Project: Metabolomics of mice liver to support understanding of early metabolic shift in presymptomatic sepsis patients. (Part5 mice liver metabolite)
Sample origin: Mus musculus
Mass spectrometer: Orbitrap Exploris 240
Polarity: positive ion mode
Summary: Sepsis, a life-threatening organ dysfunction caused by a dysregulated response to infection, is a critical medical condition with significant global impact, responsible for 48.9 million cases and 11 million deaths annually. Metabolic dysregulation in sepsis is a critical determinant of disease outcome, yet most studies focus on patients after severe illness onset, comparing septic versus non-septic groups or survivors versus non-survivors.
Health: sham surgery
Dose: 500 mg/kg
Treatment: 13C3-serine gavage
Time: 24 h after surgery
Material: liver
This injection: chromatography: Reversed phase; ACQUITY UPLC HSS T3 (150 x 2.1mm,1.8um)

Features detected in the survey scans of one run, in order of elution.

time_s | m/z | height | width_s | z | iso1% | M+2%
315 | 544.320 | 2.5e5 | 3 | - | - | -
315 | 230.127 | 2.2e5 | 3 | - | - | -
315 | 567.590 | 2.0e5 | 2 | - | - | -
316 | 152.057 | 1.3e6 | 3 | 1 | 5 | -
316 | 288.144 | 1.2e6 | 3 | 1 | 15 | -
316 | 268.104 | 3.4e5 | 3 | - | - | -
316 | 239.648 | 3.3e5 | 3 | - | - | -
316 | 324.192 | 2.3e5 | 3 | - | - | -
316 | 290.086 | 1.9e5 | 3 | - | - | -
316 | 647.341 | 1.6e5 | 3 | 3 | 99 | -
316 | 260.161 | 1.1e6 | 3 | 1 | 13 | -
316 | 283.129 | 5.5e5 | 3 | - | - | -
316 | 282.142 | 4.5e5 | 3 | - | - | -
316 | 171.113 | 4.4e5 | 3 | - | - | -
316 | 120.066 | 3.1e5 | 3 | - | - | -
316 | 553.298 | 3.0e5 | 3 | - | - | -
316 | 415.719 | 2.9e5 | 3 | - | - | -
316 | 241.116 | 2.6e5 | 3 | - | - | -
316 | 357.213 | 1.8e5 | 3 | - | - | -
317 | 462.220 | 4.8e5 | 3 | - | - | -
317 | 334.186 | 3.7e5 | 3 | - | - | -
317 | 283.176 | 2.6e5 | 3 | - | - | -
317 | 551.312 | 2.6e5 | 3 | 2 | 70 | -
317 | 165.031 | 2.4e5 | 8 | - | - | -
317 | 348.177 | 1.7e5 | 6 | - | - | -
317 | 540.179 | 1.6e5 | 3 | - | - | -
317 | 288.155 | 1.6e5 | 3 | - | - | -
318 | 240.102 | 6.3e5 | 3 | - | - | -
318 | 132.102 | 3.9e5 | 2 | - | - | -
318 | 333.192 | 3.5e5 | 3 | - | - | -
318 | 413.138 | 2.9e5 | 3 | - | - | -
318 | 867.438 | 2.7e5 | 3 | 2 | 97 | -
318 | 596.600 | 2.0e5 | 3 | 3 | 78 | -
318 | 409.207 | 1.7e5 | 3 | - | - | -
318 | 431.225 | 1.6e5 | 3 | - | - | -
318 | 235.111 | 1.1e6 | 3 | 1 | 11 | -
318 | 392.203 | 7.9e5 | 3 | 3 | 74 | -
318 | 346.197 | 6.0e5 | 3 | 1 | 16 | -
318 | 544.345 | 3.6e5 | 3 | - | - | -
318 | 463.625 | 3.1e5 | 3 | 3 | 67 | -
318 | 587.800 | 3.0e5 | 3 | 2 | 63 | -
318 | 387.272 | 2.7e5 | 3 | - | - | -
318 | 120.081 | 1.8e5 | 3 | - | - | -
318 | 229.663 | 1.8e5 | 4 | - | - | -
319 | 72.081 | 1.4e6 | 3 | - | - | -
319 | 320.175 | 7.3e5 | 3 | - | - | -
319 | 402.246 | 7.0e5 | 3 | 1 | 18 | -
319 | 239.137 | 6.2e5 | 3 | - | - | -
319 | 533.235 | 5.7e5 | 3 | 1 | 31 | -
319 | 488.283 | 4.3e5 | 3 | 1 | 33 | -
319 | 245.150 | 4.3e5 | 3 | 2 | 23 | -
319 | 671.354 | 1.9e5 | 3 | 2 | 69 | -
320 | 302.196 | 4.3e5 | 3 | - | - | -
320 | 209.092 | 1.9e5 | 3 | - | - | -
320 | 262.165 | 1.8e5 | 3 | - | - | -
320 | 118.086 | 1.0e6 | 20 | - | - | -
320 | 323.039 | 1.0e6 | 3 | - | - | -
320 | 192.138 | 8.6e5 | 5 | 1 | 11 | -
320 | 591.141 | 8.5e5 | 3 | - | - | -
320 | 569.159 | 7.4e5 | 3 | - | - | -
320 | 133.050 | 5.0e5 | 3 | - | - | -
320 | 468.252 | 3.0e5 | 3 | 2 | 59 | -
320 | 136.014 | 2.9e5 | 3 | - | - | -
320 | 499.215 | 2.6e5 | 3 | - | - | -
320 | 359.229 | 2.4e5 | 2 | - | - | -
320 | 154.025 | 2.3e5 | 3 | - | - | -
320 | 430.278 | 2.0e5 | 3 | - | - | -
320 | 345.225 | 1.8e5 | 3 | - | - | -
320 | 154.038 | 1.7e5 | 3 | - | - | -
320 | 356.145 | 1.6e5 | 3 | - | - | -
321 | 235.658 | 9.6e5 | 3 | 2 | 26 | -
321 | 432.224 | 9.3e5 | 3 | 1 | 25 | -
321 | 297.108 | 6.0e5 | 3 | - | - | -
321 | 311.124 | 4.2e5 | 3 | - | - | -
321 | 346.091 | 4.1e5 | 3 | - | - | -
321 | 470.308 | 4.0e5 | 2 | - | - | -
321 | 293.113 | 3.5e5 | 3 | - | - | -
321 | 130.086 | 3.1e5 | 4 | - | - | -
321 | 115.039 | 2.5e5 | 3 | - | - | -
321 | 186.076 | 1.6e5 | 4 | - | - | -
321 | 389.203 | 1.6e5 | 3 | - | - | -
322 | 294.145 | 1.7e6 | 3 | 1 | 16 | -
322 | 352.198 | 1.2e6 | 3 | - | - | -
322 | 201.123 | 1.2e6 | 3 | - | - | -
322 | 279.134 | 7.9e5 | 3 | - | - | -
322 | 723.415 | 2.9e5 | 3 | - | - | -
322 | 389.170 | 2.6e5 | 3 | - | - | -
322 | 276.181 | 7.5e5 | 3 | - | - | -
322 | 416.262 | 5.2e5 | 3 | - | - | -
322 | 441.251 | 5.1e5 | 3 | - | - | -
322 | 421.193 | 2.1e5 | 3 | 1 | 18 | -
323 | 303.145 | 1.9e6 | 3 | 1 | 17 | -
323 | 591.655 | 6.8e5 | 3 | 3 | 91 | -
323 | 444.244 | 4.6e5 | 3 | - | - | -
323 | 81.033 | 3.9e5 | 3 | - | - | -
323 | 354.214 | 3.8e5 | 3 | - | - | -
323 | 443.993 | 3.6e5 | 3 | 2 | 49 | -
323 | 337.080 | 3.0e5 | 3 | - | - | -
323 | 250.144 | 2.8e5 | 6 | - | - | -
323 | 403.219 | 2.6e5 | 3 | - | - | -
